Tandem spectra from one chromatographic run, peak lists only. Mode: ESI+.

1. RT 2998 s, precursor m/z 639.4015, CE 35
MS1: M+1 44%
457.3395  7, 475.2311  6, 489.4032  7, 515.3073  8, 533.4371  15, 547.3304  24, 563.4179  42, 581.3694  100, 603.4629  6, 621.4040  69

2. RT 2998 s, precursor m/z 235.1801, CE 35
86.0035  100, 87.1001  5

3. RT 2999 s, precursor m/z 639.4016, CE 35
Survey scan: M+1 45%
457.3969  8, 475.2715  6, 489.3459  5, 515.4739  8, 533.3480  15, 547.4233  25, 563.3525  45, 581.3397  100, 603.2933  7, 621.4097  71

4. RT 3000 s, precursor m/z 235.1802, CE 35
85.9933  100, 87.0927  5

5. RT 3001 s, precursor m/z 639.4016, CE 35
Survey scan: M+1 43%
457.2945  6, 475.3447  6, 489.3620  6, 515.3520  10, 533.3255  16, 547.3817  26, 548.4933  7, 563.3589  46, 564.3605  16, 581.3715  100, 582.3654  33, 603.3980  5, 621.4135  78, 622.4432  29

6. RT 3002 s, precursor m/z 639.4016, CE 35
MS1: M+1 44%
457.3828  8, 475.2906  6, 489.3654  6, 515.4190  10, 529.4610  4, 533.4642  14, 547.3798  26, 563.3728  47, 581.3320  100, 603.3857  7, 621.3804  85

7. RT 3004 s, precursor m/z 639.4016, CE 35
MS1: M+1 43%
457.3334  8, 475.2236  6, 489.3985  7, 515.4911  11, 529.4286  5, 533.3183  15, 547.3258  25, 563.4105  47, 581.3718  100, 603.4374  7, 621.3664  86

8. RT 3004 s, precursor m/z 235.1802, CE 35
85.9996  100, 87.1312  5

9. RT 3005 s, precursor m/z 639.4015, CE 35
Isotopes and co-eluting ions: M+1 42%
457.3076  8, 475.2849  7, 489.3557  6, 515.3382  11, 529.4365  5, 533.3145  15, 547.4274  26, 563.4550  53, 581.3858  100, 603.3489  8, 621.3542  96

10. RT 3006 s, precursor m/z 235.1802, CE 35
86.0149  100, 87.1255  5

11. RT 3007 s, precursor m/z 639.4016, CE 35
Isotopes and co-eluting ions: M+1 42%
457.4288  7, 475.3201  7, 489.3474  6, 515.3389  11, 529.4005  5, 533.4293  14, 547.4627  25, 563.3779  49, 581.3789  100, 603.3659  9, 621.3702  98

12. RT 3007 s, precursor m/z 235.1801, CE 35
86.0089  100, 87.0791  6

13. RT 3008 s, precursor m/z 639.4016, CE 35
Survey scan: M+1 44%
457.3531  8, 475.3329  7, 489.4865  5, 515.3594  10, 529.3280  5, 533.4144  14, 547.3304  25, 563.3615  49, 581.3934  100, 603.4492  8, 621.3758  100

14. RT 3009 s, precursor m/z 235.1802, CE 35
86.0110  100, 87.0463  6

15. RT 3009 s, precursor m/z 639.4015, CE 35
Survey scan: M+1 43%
457.3367  9, 475.3013  6, 515.3113  13, 529.4510  5, 533.3796  13, 547.2866  31, 548.3717  8, 563.3577  46, 564.4243  19, 581.3800  98, 582.4090  32, 603.3452  6, 621.3693  100, 622.4664  41

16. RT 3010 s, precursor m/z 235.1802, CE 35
86.0444  100, 87.1321  5

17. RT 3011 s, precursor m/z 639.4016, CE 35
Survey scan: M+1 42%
457.3875  8, 475.3981  7, 489.3904  5, 515.3957  11, 529.2985  4, 533.3244  14, 547.4283  22, 563.4520  44, 581.3434  86, 603.3529  6, 621.3287  100

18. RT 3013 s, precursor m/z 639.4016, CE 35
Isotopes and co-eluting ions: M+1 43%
457.2770  9, 475.3405  6, 489.3905  5, 515.4213  11, 533.3519  13, 547.3564  21, 563.3397  44, 581.3701  96, 603.4363  7, 621.3770  100

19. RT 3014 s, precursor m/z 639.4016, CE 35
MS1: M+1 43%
457.3209  9, 475.3950  7, 489.3915  6, 515.3361  12, 529.3875  5, 533.4031  16, 547.3620  24, 563.3124  51, 581.3845  96, 603.3694  8, 621.3701  100

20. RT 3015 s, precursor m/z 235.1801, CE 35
86.0039  100, 87.0444  5

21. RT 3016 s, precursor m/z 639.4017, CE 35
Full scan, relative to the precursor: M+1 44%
457.3731  9, 475.2634  7, 489.3588  7, 515.3177  12, 529.4695  6, 533.4492  15, 547.3255  29, 563.3515  48, 581.3279  98, 603.4151  7, 621.3288  100

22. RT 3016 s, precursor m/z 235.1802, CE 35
86.0200  100, 87.0800  6

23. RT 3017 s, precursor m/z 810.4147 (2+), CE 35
665.9875  14, 679.9401  53, 722.5236  14, 727.6572  6, 736.4654  100, 787.8181  13, 788.4301  5, 793.4771  5, 801.5986  6, 994.3349  5, 1065.3821  10, 1164.4539  24, 1165.5913  6, 1221.4578  11

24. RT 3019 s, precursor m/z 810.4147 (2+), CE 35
665.8129  9, 679.9385  55, 722.3478  8, 736.4234  100, 787.9931  20, 793.4106  6, 801.5783  6, 994.3376  5, 1065.4581  10, 1164.4727  25, 1165.4836  7, 1221.5369  12

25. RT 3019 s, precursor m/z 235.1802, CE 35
86.0186  100, 87.0476  5

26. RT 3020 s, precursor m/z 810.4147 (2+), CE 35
665.8158  13, 679.9256  72, 722.5186  18, 736.3329  100, 736.9434  20, 788.0109  23, 792.8550  5, 793.5674  7, 801.8521  6, 994.3733  7, 1065.4188  10, 1164.4308  27, 1165.4915  9, 1221.4659  15

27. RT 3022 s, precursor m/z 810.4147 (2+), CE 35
666.0616  14, 679.9376  47, 722.5156  14, 736.5044  100, 787.7915  10, 788.4480  6, 793.5445  8, 801.6613  7, 994.4031  5, 1065.4163  9, 1164.5273  26, 1165.5781  8, 1221.5327  12

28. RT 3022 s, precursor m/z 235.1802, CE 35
86.0316  100, 87.0437  5

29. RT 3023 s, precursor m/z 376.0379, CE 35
307.9279  100, 308.9816  6

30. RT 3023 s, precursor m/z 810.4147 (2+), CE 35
665.7963  10, 679.7420  38, 680.4484  12, 722.5056  12, 727.7454  4, 736.4396  100, 787.9545  17, 793.2234  8, 801.6409  8, 994.3376  5, 1065.3977  10, 1164.5022  22, 1165.5078  7, 1221.5251  8

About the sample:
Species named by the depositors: Cucurbita maxima
Acquired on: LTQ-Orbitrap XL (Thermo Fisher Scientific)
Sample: isolate: KDRI2022_SE67_CM0001; treatment: raw; organism: Cucurbita maxima
Project: LC-MS analysis of boiled squash
